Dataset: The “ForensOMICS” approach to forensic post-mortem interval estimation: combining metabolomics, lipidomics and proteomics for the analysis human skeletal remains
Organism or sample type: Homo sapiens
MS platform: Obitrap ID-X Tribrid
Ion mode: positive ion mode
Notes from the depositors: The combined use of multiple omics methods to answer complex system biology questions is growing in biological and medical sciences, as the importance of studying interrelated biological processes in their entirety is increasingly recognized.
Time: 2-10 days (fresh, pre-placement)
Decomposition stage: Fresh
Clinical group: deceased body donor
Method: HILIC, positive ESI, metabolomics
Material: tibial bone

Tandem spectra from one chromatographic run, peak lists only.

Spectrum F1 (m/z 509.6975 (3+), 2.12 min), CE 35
{"mz": [133.086, 134.089, 163.118, 173.456, 173.465, 177.112, 178.115, 199.125, 221.138, 221.640, 229.652, 237.758, 239.148, 243.151, 243.653, 283.174, 309.189, 313.310, 353.217, 354.220, 357.337, 366.370, 591.356, 594.658, 636.390, 735.641, 877.670, 892.564], "intensity": [100, 12, 6, 32, 22, 51, 8, 16, 27, 10, 6, 6, 7, 10, 7, 9, 6, 6, 9, 7, 9, 6, 6, 6, 10, 7, 9, 7]}

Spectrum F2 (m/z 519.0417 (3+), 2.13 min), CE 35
{"mz": [131.070, 133.085, 149.840, 156.237, 161.434, 173.458, 175.431, 177.111, 179.172, 183.390, 184.503, 196.215, 199.125, 206.598, 211.663, 221.138, 243.150, 254.418, 259.638, 416.279, 450.119, 478.436, 535.778, 1420.475], "intensity": [12, 75, 8, 8, 8, 100, 9, 50, 10, 10, 10, 9, 15, 11, 10, 34, 11, 12, 10, 10, 10, 10, 10, 12]}

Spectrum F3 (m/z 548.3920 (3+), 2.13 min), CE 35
{"mz": [147.360, 155.098, 173.459, 175.096, 177.111, 177.613, 178.115, 199.124, 199.626, 221.137, 221.639, 222.140, 243.151, 283.174, 284.178, 309.190, 327.201, 341.341, 342.344, 385.367, 592.365, 635.385, 636.388, 653.410, 681.413, 773.614, 815.065, 815.572], "intensity": [11, 13, 12, 13, 100, 14, 31, 28, 23, 49, 26, 17, 12, 14, 10, 12, 9, 19, 14, 12, 15, 11, 9, 9, 8, 10, 9, 10]}

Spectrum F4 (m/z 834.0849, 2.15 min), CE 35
{"mz": [89.059, 133.085, 145.153, 148.124, 170.845, 183.098, 188.000, 254.136, 556.388], "intensity": [94, 100, 43, 51, 47, 52, 57, 57, 55]}

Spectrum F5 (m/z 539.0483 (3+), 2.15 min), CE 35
{"mz": [134.089, 155.099, 155.601, 173.461, 175.096, 177.111, 177.613, 178.115, 199.125, 199.626, 221.138, 221.639, 222.140, 230.153, 243.150, 243.653, 265.164, 283.174, 309.189, 313.309, 314.312, 327.200, 353.215, 357.335, 358.340, 687.302, 697.438, 833.637], "intensity": [26, 8, 9, 41, 10, 100, 9, 24, 18, 9, 38, 21, 11, 9, 13, 8, 10, 10, 9, 15, 14, 12, 10, 9, 9, 8, 9, 8]}

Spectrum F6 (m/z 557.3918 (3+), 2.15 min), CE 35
{"mz": [137.780, 148.417, 161.330, 173.454, 173.464, 177.111, 186.834, 199.125, 221.137, 222.569, 241.134, 265.165, 302.029, 548.896, 630.695, 1067.543, 1378.169], "intensity": [12, 13, 12, 49, 89, 100, 14, 19, 51, 13, 15, 22, 19, 18, 18, 19, 19]}

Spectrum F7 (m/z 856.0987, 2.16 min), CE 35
{"mz": [99.106, 110.033, 122.012, 133.085, 154.060, 177.111, 360.044], "intensity": [29, 34, 37, 100, 48, 80, 55]}

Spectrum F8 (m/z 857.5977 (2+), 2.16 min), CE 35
{"mz": [142.596, 167.652, 173.462, 177.112, 179.403, 182.489, 193.504, 195.640, 221.138, 233.103, 290.789, 388.545, 503.901, 596.251, 929.934, 1040.187], "intensity": [7, 7, 100, 19, 7, 6, 7, 8, 9, 8, 9, 9, 9, 9, 9, 8]}

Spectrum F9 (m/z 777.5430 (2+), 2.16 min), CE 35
{"mz": [131.069, 133.085, 134.089, 175.096, 177.111, 178.115, 199.124, 221.137, 221.639, 222.140, 229.651, 283.174, 309.189, 313.309, 314.312, 357.335, 358.338, 770.030, 770.532, 779.045, 1006.619, 1050.643, 1094.672, 1142.819, 1230.872, 1274.894, 1318.923, 1362.947], "intensity": [8, 100, 17, 6, 46, 10, 9, 24, 8, 6, 6, 8, 6, 12, 9, 11, 7, 18, 16, 54, 6, 6, 9, 7, 8, 9, 8, 9]}

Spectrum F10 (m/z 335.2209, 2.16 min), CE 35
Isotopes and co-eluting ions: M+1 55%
{"mz": [66.003, 67.054, 69.070, 71.086, 79.054, 81.069, 83.085, 91.054, 105.070, 120.080, 122.945, 122.992, 131.085, 165.090, 183.947, 201.127, 229.199, 317.210, 335.222], "intensity": [40, 75, 45, 46, 73, 74, 49, 100, 73, 62, 47, 45, 54, 49, 39, 46, 44, 44, 69]}

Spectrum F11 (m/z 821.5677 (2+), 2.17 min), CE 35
{"mz": [150.859, 165.956, 173.457, 173.466, 179.793, 184.650, 191.018, 533.342, 571.865, 627.646, 1114.267], "intensity": [11, 11, 100, 20, 14, 13, 12, 15, 14, 13, 14]}

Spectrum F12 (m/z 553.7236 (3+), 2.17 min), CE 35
{"mz": [155.098, 173.454, 173.464, 175.096, 177.111, 177.613, 178.115, 199.125, 199.626, 200.127, 221.138, 221.639, 222.140, 229.651, 239.148, 243.151, 243.652, 265.164, 273.678, 283.174, 309.190, 313.309, 314.312, 353.216, 354.220, 680.414, 785.488, 823.073], "intensity": [11, 14, 29, 16, 100, 9, 24, 30, 16, 10, 58, 20, 17, 12, 9, 13, 12, 10, 10, 24, 16, 17, 10, 15, 9, 10, 9, 14]}

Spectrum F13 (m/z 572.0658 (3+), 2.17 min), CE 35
{"mz": [143.470, 173.455, 173.465, 177.111, 199.125, 201.451, 207.638, 221.138, 259.485, 270.242, 292.370, 397.243, 453.761, 470.778, 686.228, 1253.959, 1449.572, 1585.546], "intensity": [16, 61, 67, 100, 36, 23, 22, 51, 22, 20, 19, 26, 21, 27, 21, 25, 23, 22]}

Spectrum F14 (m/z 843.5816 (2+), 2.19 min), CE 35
{"mz": [140.409, 140.496, 161.221, 173.457, 175.096, 177.112, 178.084, 178.115, 199.124, 221.138, 222.140, 230.152, 244.582, 309.190, 314.312, 393.197, 476.487, 510.886, 574.790, 836.568, 837.072, 845.083, 845.586, 918.573, 1164.941, 1591.417, 1609.542, 1631.060], "intensity": [7, 7, 8, 52, 10, 42, 9, 17, 13, 20, 13, 10, 9, 13, 9, 9, 9, 10, 10, 14, 19, 100, 82, 11, 12, 12, 12, 15]}

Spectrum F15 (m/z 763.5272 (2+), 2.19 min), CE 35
{"mz": [133.085, 147.334, 147.343, 147.353, 147.362, 147.372, 147.381, 173.456, 173.463, 173.691, 177.112, 186.412, 243.152, 261.773, 267.627, 393.226, 486.071, 486.512, 500.686, 510.932, 610.443, 639.814, 666.172, 706.084, 763.525, 841.460, 1021.450, 1121.637], "intensity": [100, 24, 17, 32, 25, 24, 21, 22, 37, 17, 43, 17, 18, 18, 17, 27, 21, 19, 20, 21, 20, 24, 21, 18, 66, 21, 24, 23]}

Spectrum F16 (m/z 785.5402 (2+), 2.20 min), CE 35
{"mz": [133.085, 147.340, 147.348, 147.359, 147.367, 147.377, 154.773, 173.457, 173.464, 177.111, 184.116, 184.975, 185.013, 221.138, 374.353, 402.882, 462.748, 482.118, 708.429, 785.539, 828.882, 1131.948, 1212.792, 1224.734, 1376.955], "intensity": [100, 23, 26, 45, 25, 14, 14, 20, 20, 18, 17, 18, 15, 26, 19, 20, 20, 18, 21, 69, 20, 22, 23, 26, 21]}

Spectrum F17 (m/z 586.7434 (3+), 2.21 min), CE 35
{"mz": [150.779, 173.463, 177.111, 212.879, 221.138, 224.591, 229.151, 271.894, 321.094, 351.814, 358.257, 923.664, 1459.162], "intensity": [20, 100, 65, 25, 58, 24, 24, 27, 25, 26, 25, 26, 32]}

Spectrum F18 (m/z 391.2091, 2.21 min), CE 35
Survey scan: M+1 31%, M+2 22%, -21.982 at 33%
{"mz": [95.913, 97.096, 139.935, 149.023, 185.983, 262.139, 298.918, 373.199, 391.208], "intensity": [6, 6, 6, 26, 6, 6, 7, 7, 100]}

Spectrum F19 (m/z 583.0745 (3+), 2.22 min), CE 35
{"mz": [146.093, 155.098, 173.456, 173.465, 175.096, 177.111, 178.115, 199.125, 199.626, 221.137, 221.639, 222.141, 229.651, 239.148, 243.151, 243.653, 265.164, 283.174, 284.178, 309.190, 313.309, 314.312, 358.339, 371.227, 397.242, 756.531, 778.543, 779.043], "intensity": [9, 10, 38, 23, 11, 100, 23, 33, 17, 36, 11, 20, 12, 11, 12, 10, 18, 11, 9, 13, 17, 12, 9, 11, 10, 10, 10, 13]}

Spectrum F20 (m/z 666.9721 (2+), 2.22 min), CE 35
{"mz": [133.085, 147.343, 147.352, 147.362, 162.434, 166.570, 173.459, 177.112, 190.507, 190.831, 202.307, 221.137, 289.606, 311.294, 321.820, 337.177, 339.294, 353.230, 407.638, 437.645, 443.612, 538.321, 561.812, 562.889, 607.555, 624.871, 658.970, 1311.650], "intensity": [60, 8, 11, 14, 7, 6, 14, 29, 6, 7, 6, 15, 6, 100, 7, 26, 7, 8, 9, 7, 9, 8, 7, 8, 7, 8, 8, 8]}

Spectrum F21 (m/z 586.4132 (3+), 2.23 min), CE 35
{"mz": [145.072, 149.642, 154.826, 172.803, 173.459, 240.066, 274.039, 353.395, 499.696, 509.081, 517.949, 641.539, 660.343, 1503.595, 1644.660], "intensity": [5, 6, 6, 7, 100, 6, 7, 8, 7, 7, 7, 8, 8, 8, 8]}

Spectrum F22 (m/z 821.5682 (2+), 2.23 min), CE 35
{"mz": [172.405, 173.461, 177.111, 185.363, 203.895, 221.138, 239.950, 288.507, 309.191, 338.753, 419.974, 591.232, 591.287, 629.330, 813.564, 814.055, 933.510, 1229.852, 1574.979], "intensity": [15, 100, 41, 15, 16, 19, 16, 19, 16, 16, 20, 19, 18, 20, 22, 41, 19, 19, 21]}

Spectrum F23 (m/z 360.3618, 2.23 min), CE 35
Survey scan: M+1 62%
{"mz": [91.054, 94.982, 268.299, 324.362, 360.362], "intensity": [70, 6, 39, 11, 100]}

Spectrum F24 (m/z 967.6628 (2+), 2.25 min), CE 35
{"mz": [161.117, 173.455, 173.465, 177.111, 199.125, 221.138, 283.175, 309.190, 341.342, 353.216, 355.794, 367.436, 385.369, 441.269, 647.901, 728.310, 900.612, 959.151, 959.650, 960.155, 967.661, 978.130, 1119.326, 1400.843, 1401.861, 1566.090, 1618.038, 1653.131], "intensity": [12, 36, 33, 51, 11, 22, 10, 12, 18, 15, 12, 7, 11, 8, 8, 7, 8, 10, 31, 8, 100, 8, 10, 11, 10, 10, 8, 13]}

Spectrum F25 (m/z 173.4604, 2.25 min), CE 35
{"mz": [59.045, 63.953, 67.054, 164.146], "intensity": [31, 34, 100, 31]}

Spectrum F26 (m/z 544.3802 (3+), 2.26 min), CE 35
{"mz": [141.780, 146.224, 147.340, 147.348, 147.358, 147.367, 147.376, 148.687, 148.885, 173.459, 174.618, 177.111, 233.984, 239.502, 247.938, 275.447, 290.809, 402.770, 427.508, 428.133, 509.296, 544.376, 552.407], "intensity": [35, 39, 63, 78, 89, 65, 36, 36, 37, 100, 42, 65, 46, 47, 50, 47, 48, 44, 51, 52, 65, 51, 47]}

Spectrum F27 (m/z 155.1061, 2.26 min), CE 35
{"mz": [67.054, 70.065, 74.035, 94.992], "intensity": [71, 100, 35, 35]}

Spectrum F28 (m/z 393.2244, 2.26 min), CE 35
{"mz": [66.035, 95.939, 140.004, 224.899, 247.959, 309.171, 378.161, 393.224], "intensity": [4, 4, 4, 4, 4, 3, 4, 100]}

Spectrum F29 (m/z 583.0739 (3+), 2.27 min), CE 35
{"mz": [142.406, 143.793, 166.467, 173.449, 173.453, 173.464, 177.112, 184.282, 221.137, 270.659, 438.609, 463.557, 831.940, 974.122, 1433.363], "intensity": [22, 22, 23, 29, 41, 100, 85, 25, 62, 29, 34, 34, 30, 32, 42]}

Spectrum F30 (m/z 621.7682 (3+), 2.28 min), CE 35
{"mz": [160.000, 161.274, 173.233, 173.457, 173.466, 177.111, 178.115, 199.125, 219.124, 221.138, 239.148, 243.150, 283.174, 310.371, 323.162, 422.285, 432.133, 447.579, 614.939, 623.328, 623.452, 679.407, 723.437, 811.488, 828.510, 872.541, 1008.740, 1053.741], "intensity": [10, 10, 10, 94, 21, 100, 16, 16, 10, 35, 11, 15, 22, 10, 20, 12, 13, 18, 34, 29, 25, 13, 14, 20, 22, 18, 20, 16]}

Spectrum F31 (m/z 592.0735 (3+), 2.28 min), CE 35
{"mz": [149.177, 161.565, 161.909, 165.814, 169.186, 173.458, 200.473, 213.419, 221.137, 354.964, 546.642, 984.088, 1067.266, 1249.434, 1510.909, 1549.080], "intensity": [7, 7, 8, 11, 8, 100, 8, 9, 12, 9, 11, 10, 11, 12, 11, 12]}

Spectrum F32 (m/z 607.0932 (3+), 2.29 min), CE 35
{"mz": [163.917, 173.455, 173.466, 173.827, 177.112, 220.591, 221.138, 251.245, 251.274, 253.911, 346.257, 365.557, 424.107, 433.806, 449.367, 740.463, 1792.267], "intensity": [20, 100, 56, 21, 63, 24, 36, 26, 28, 27, 26, 24, 25, 25, 25, 30, 32]}

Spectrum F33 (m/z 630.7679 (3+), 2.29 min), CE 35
{"mz": [161.367, 162.221, 166.148, 173.452, 173.462, 173.665, 177.112, 244.490, 316.468, 330.759, 405.571, 430.747, 577.285, 594.186, 937.069, 1224.008, 1608.482, 1727.920], "intensity": [8, 8, 7, 19, 100, 7, 12, 10, 9, 10, 10, 10, 9, 10, 10, 11, 13, 13]}

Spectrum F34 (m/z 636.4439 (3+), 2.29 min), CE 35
{"mz": [151.773, 155.112, 173.456, 173.463, 177.111, 199.125, 210.710, 221.138, 251.664, 365.083, 386.370, 628.947, 629.455, 637.963, 644.435, 673.879, 712.944, 944.194, 1043.218, 1240.075, 1280.913, 1422.208, 1574.989], "intensity": [24, 21, 29, 42, 100, 53, 26, 69, 43, 31, 46, 43, 75, 35, 27, 33, 33, 30, 31, 31, 28, 34, 32]}

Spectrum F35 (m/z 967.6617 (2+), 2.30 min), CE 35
{"mz": [167.709, 173.463, 177.112, 183.919, 185.877, 189.337, 199.124, 200.447, 233.541, 309.189, 341.340, 430.992, 967.660, 1047.364, 1920.400], "intensity": [10, 17, 39, 10, 9, 10, 12, 10, 10, 13, 14, 13, 100, 15, 18]}

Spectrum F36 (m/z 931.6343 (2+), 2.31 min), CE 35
{"mz": [159.101, 173.458, 173.467, 175.096, 177.111, 199.125, 221.138, 239.148, 269.282, 309.190, 313.309, 353.216, 357.336, 397.242, 923.118, 923.627, 931.631, 1180.722, 1268.779, 1316.924, 1356.828, 1360.958, 1404.955, 1444.871, 1448.990, 1537.043, 1581.072, 1781.841], "intensity": [5, 38, 8, 5, 40, 6, 15, 5, 5, 8, 10, 7, 15, 9, 21, 5, 100, 6, 7, 6, 7, 9, 7, 6, 6, 11, 7, 5]}

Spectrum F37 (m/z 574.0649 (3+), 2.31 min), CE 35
{"mz": [147.326, 147.335, 147.344, 147.353, 147.362, 147.372, 147.380, 173.461, 185.826, 221.139, 324.889, 408.792, 526.825, 604.216, 774.906, 849.607, 1099.889, 1136.678, 1419.396], "intensity": [38, 35, 65, 93, 91, 72, 48, 100, 45, 49, 48, 44, 53, 52, 57, 51, 62, 55, 57]}

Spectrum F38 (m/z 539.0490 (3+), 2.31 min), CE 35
{"mz": [135.372, 135.710, 139.800, 143.738, 148.935, 148.975, 153.910, 168.836, 173.456, 173.466, 177.111, 208.506, 215.875, 320.410, 344.966, 410.019, 916.116, 925.116], "intensity": [11, 9, 9, 10, 9, 9, 9, 11, 100, 39, 26, 12, 11, 12, 12, 12, 13, 14]}

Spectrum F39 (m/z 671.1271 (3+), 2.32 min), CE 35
{"mz": [173.456, 173.465, 177.111, 194.140, 199.124, 221.138, 243.151, 283.174, 313.310, 317.165, 333.135, 359.496, 555.740, 657.686, 791.055, 819.508, 833.385, 865.596, 1123.913, 1554.123, 1903.166], "intensity": [100, 58, 47, 12, 14, 16, 12, 17, 20, 15, 12, 17, 13, 14, 15, 13, 15, 13, 14, 16, 18]}

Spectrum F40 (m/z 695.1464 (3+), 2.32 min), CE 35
{"mz": [173.456, 173.466, 177.111, 179.411, 185.565, 188.585, 193.104, 303.175, 374.809, 384.865, 679.410, 838.802, 857.153, 886.515, 1043.782, 1171.636, 1601.489], "intensity": [100, 49, 37, 14, 13, 14, 14, 14, 14, 17, 41, 16, 18, 21, 15, 18, 16]}

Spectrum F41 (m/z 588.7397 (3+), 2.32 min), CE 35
{"mz": [146.336, 153.440, 153.609, 153.617, 155.099, 159.695, 170.067, 173.453, 173.463, 176.334, 177.111, 180.174, 211.137, 223.942, 241.239, 274.785, 285.280, 310.333, 332.185, 357.663, 401.148, 429.602, 465.168, 517.324, 526.414, 903.327, 999.629, 1331.323], "intensity": [7, 8, 8, 7, 8, 7, 8, 30, 100, 9, 15, 8, 11, 9, 9, 10, 10, 10, 10, 10, 9, 11, 10, 11, 11, 10, 11, 11]}

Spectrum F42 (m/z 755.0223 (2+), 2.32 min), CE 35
{"mz": [133.085, 147.340, 147.349, 147.359, 147.368, 147.377, 147.386, 149.544, 173.458, 175.857, 177.112, 178.471, 185.260, 194.515, 221.138, 241.367, 365.568, 647.751, 755.022, 1426.418], "intensity": [100, 16, 27, 37, 29, 22, 20, 15, 32, 18, 61, 16, 15, 16, 21, 18, 20, 20, 76, 26]}

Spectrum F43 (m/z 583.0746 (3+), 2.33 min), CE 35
{"mz": [155.099, 161.117, 168.106, 173.453, 173.462, 177.111, 193.624, 199.125, 199.626, 221.138, 229.652, 243.151, 265.164, 267.236, 283.174, 302.157, 313.309, 337.068, 341.776, 353.214, 357.337, 542.596, 544.887, 723.443, 777.536, 785.489, 832.635, 1743.081], "intensity": [12, 11, 9, 17, 100, 90, 10, 18, 9, 50, 11, 19, 11, 10, 17, 10, 12, 10, 11, 11, 19, 10, 12, 16, 18, 13, 11, 15]}

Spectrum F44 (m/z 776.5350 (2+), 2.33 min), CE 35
{"mz": [133.085, 134.183, 144.906, 173.461, 195.017, 259.547, 288.070, 354.534, 359.027, 471.606, 551.326, 663.455, 688.451, 768.023, 776.533, 888.857], "intensity": [30, 6, 6, 100, 9, 8, 7, 8, 8, 8, 12, 9, 8, 13, 51, 9]}

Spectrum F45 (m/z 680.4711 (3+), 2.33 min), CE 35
{"mz": [173.464, 175.096, 177.111, 199.124, 221.138, 229.651, 243.151, 251.664, 265.164, 283.175, 309.191, 341.341, 353.216, 385.367, 496.268, 546.840, 552.330, 608.392, 664.456, 672.980, 811.491, 828.511, 872.538, 916.564, 992.741, 1004.617, 1124.821, 1212.864], "intensity": [14, 12, 100, 23, 53, 15, 19, 13, 15, 13, 16, 23, 15, 18, 16, 14, 21, 16, 35, 48, 17, 15, 17, 15, 15, 13, 12, 13]}

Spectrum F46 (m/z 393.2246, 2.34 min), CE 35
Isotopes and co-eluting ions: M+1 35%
{"mz": [78.876, 87.879, 145.835, 155.927, 350.434, 368.779, 393.224], "intensity": [11, 10, 12, 11, 12, 14, 100]}

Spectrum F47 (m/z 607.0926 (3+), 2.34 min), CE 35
{"mz": [172.368, 173.450, 173.460, 173.469, 177.111, 178.685, 182.790, 184.275, 221.138, 258.916, 339.569, 342.922, 361.805, 387.329, 597.727, 1235.501, 1594.590, 1711.247], "intensity": [8, 16, 100, 15, 49, 11, 9, 9, 31, 10, 10, 10, 12, 13, 13, 12, 13, 15]}

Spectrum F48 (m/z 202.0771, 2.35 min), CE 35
{"mz": [53.957, 124.828, 142.158, 202.077], "intensity": [3, 3, 4, 100]}

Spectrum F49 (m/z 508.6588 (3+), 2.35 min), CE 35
{"mz": [133.085, 133.586, 145.903, 153.832, 162.863, 173.457, 173.464, 177.111, 183.420, 183.757, 199.307, 218.702, 221.137, 231.500, 259.068, 267.025, 280.351, 339.613, 407.921, 491.430, 523.050, 666.810, 885.650, 949.337], "intensity": [77, 24, 21, 27, 24, 45, 31, 32, 25, 20, 26, 23, 30, 23, 26, 25, 27, 23, 26, 100, 29, 28, 34, 31]}

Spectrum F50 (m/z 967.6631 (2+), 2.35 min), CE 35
{"mz": [161.117, 173.453, 173.463, 175.096, 177.112, 221.138, 239.149, 243.653, 251.665, 283.175, 309.190, 341.341, 342.343, 353.217, 385.369, 959.648, 967.659, 1068.704, 1136.696, 1180.718, 1181.721, 1224.742, 1312.797, 1357.821, 1489.912, 1610.092, 1653.106, 1742.193], "intensity": [10, 28, 77, 12, 68, 35, 8, 9, 13, 8, 11, 19, 8, 16, 13, 19, 100, 8, 10, 12, 9, 12, 9, 9, 10, 9, 12, 10]}

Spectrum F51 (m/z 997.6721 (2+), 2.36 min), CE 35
{"mz": [173.117, 173.457, 177.111, 221.138, 313.309, 367.607, 803.869, 989.658, 1424.356, 1767.598], "intensity": [27, 100, 90, 51, 37, 38, 32, 39, 42, 45]}
